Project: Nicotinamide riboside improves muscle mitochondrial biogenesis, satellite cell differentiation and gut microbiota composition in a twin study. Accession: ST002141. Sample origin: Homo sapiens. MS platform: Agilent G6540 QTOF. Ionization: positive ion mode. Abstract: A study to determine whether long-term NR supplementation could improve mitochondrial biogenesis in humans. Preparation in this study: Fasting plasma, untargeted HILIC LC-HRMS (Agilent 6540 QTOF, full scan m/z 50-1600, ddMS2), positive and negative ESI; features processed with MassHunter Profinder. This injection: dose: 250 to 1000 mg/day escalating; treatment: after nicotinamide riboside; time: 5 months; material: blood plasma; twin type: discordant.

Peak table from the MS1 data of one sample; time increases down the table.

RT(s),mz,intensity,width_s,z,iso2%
700,289.289,6.4e2,8,-,-
700,124.039,6.2e2,20,-,-
700,294.212,3.9e2,4,-,-
700,216.160,3.6e2,7,-,-
700,508.577,3.4e2,12,-,-
700,280.237,7.1e2,5,-,-
700,193.145,6.4e2,5,-,-
700,298.046,4.9e2,10,-,-
700,394.162,4.7e2,4,-,-
700,311.183,4.4e2,5,-,-
700,142.094,3.4e2,6,-,-
701,462.320,7.1e2,36,-,-
701,127.085,4.6e2,7,-,-
701,498.401,6.5e2,23,-,-
701,272.259,5.1e2,6,-,-
701,317.324,4.6e2,7,-,-
701,356.078,4.3e2,13,-,-
702,245.195,7.1e2,11,-,-
702,372.346,6.3e2,17,-,-
702,216.196,5.4e2,34,-,-
702,228.232,5.2e2,4,-,-
702,309.226,4.2e2,15,-,-
702,178.121,3.6e2,6,-,-
703,323.287,4.8e2,6,-,-
703,297.245,4.7e2,8,-,-
703,367.375,4.7e2,3,-,-
703,410.345,4.6e2,7,-,-
703,703.538,4.3e2,35,-,-
703,199.179,4.3e2,5,-,-
703,272.227,3.9e2,10,-,-
703,128.117,3.8e2,5,-,-
703,313.329,6.1e2,34,-,-
703,244.262,5.3e2,14,-,-
704,170.961,6.7e2,5,-,-
704,366.319,5.9e2,8,-,-
704,258.207,5.6e2,12,-,-
704,462.322,5.4e2,4,-,-
704,349.293,5.4e2,34,-,-
704,226.123,5.3e2,4,-,-
704,145.076,3.9e2,7,-,-
705,601.471,6.7e2,26,-,-
705,133.077,4.9e2,6,-,-
705,456.351,3.8e2,4,-,-
705,337.326,7.5e2,5,-,-
705,484.404,6.4e2,8,-,-
705,183.988,6.2e2,20,-,-
705,213.137,5.5e2,5,-,-
705,335.282,4.6e2,9,-,-
705,170.118,4.3e2,7,-,-
705,208.133,4.2e2,11,-,-
705,426.368,3.9e2,5,-,-
705,558.441,3.3e2,5,-,-
706,125.070,6.3e2,10,-,-
706,392.289,4.9e2,20,-,-
706,267.203,4.6e2,5,-,-
706,121.089,4.5e2,13,-,-
706,327.203,4.2e2,5,-,-
706,257.177,3.9e2,7,-,-
706,170.152,3.8e2,4,-,-
706,326.203,3.3e2,2,-,-
706,272.255,6.7e2,4,-,-
706,172.098,5.0e2,18,-,-
706,379.327,4.2e2,7,-,-
707,126.110,4.2e2,18,-,-
707,226.121,4.0e2,6,-,-
707,267.175,3.8e2,6,-,-
707,169.133,3.6e2,9,-,-
708,147.983,7.2e2,48,-,-
708,209.163,6.1e2,12,-,-
708,498.407,4.7e2,5,-,-
708,131.081,4.3e2,7,-,-
708,392.338,3.6e2,6,-,-
708,679.510,3.5e2,5,-,-
708,572.461,4.5e2,15,-,-
708,347.319,4.4e2,7,-,-
708,256.229,4.1e2,10,-,-
708,732.546,4.0e2,27,-,-
708,163.131,3.6e2,17,-,-
708,324.287,3.5e2,9,-,-
709,354.337,6.6e2,13,-,-
709,484.379,4.8e2,4,-,-
709,126.056,4.1e2,6,-,-
709,508.577,3.9e2,13,-,-
709,392.344,3.9e2,7,-,-
709,337.325,7.2e2,8,-,-
709,421.350,5.8e2,4,-,-
709,141.102,5.6e2,9,-,-
709,616.492,5.5e2,4,-,-
709,237.169,5.2e2,17,-,-
709,498.398,4.0e2,4,-,-
709,408.331,3.9e2,6,-,-
709,546.487,3.7e2,9,-,-
710,542.424,3.8e2,5,-,-
710,199.179,3.5e2,4,-,-
710,131.961,3.3e2,4,-,-
711,211.144,4.6e2,4,-,-
711,924.015,3.7e2,12,-,-
711,367.375,3.4e2,5,-,-
711,746.560,6.2e2,10,-,-
711,280.237,4.6e2,9,-,-
